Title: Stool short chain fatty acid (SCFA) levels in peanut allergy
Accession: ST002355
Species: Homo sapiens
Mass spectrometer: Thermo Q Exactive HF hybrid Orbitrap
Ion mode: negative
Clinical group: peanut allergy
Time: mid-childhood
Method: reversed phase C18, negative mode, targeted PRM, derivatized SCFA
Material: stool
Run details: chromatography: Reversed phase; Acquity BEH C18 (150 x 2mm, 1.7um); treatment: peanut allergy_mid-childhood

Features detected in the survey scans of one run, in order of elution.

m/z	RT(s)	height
230.9886	588	7.0e3
158.8923	588	6.0e3
187.9413	588	7.7e3
229.9009	588	6.8e3
234.0521	588	6.7e3
325.9013	588	5.6e3
333.8984	589	6.4e3
187.0382	589	5.9e3
299.1490	589	5.4e3
267.9089	589	9.0e3
247.9845	589	7.7e3
215.0134	589	6.2e3
228.9634	589	7.3e3
156.8940	590	1.2e4
365.0444	590	1.0e4
217.8537	590	7.9e3
287.9058	590	7.6e3
161.9128	590	6.8e3
338.9884	590	1.3e4
370.1412	590	1.1e4
322.8871	590	7.3e3
164.8948	590	7.0e3
168.0295	590	6.8e3
364.8781	590	6.3e3
492.1418	590	7.5e3
197.0027	590	6.9e3
224.9790	590	1.1e4
377.0244	590	7.5e3
261.0002	590	6.2e3
326.0165	590	6.2e3
251.8222	590	5.4e3
166.9260	591	1.0e4
375.8781	591	8.9e3
359.9985	591	8.2e3
321.1571	591	8.1e3
154.9274	591	7.4e3
466.9977	591	6.9e3
262.9952	591	8.6e3
161.8932	591	7.8e3
153.8677	591	6.9e3
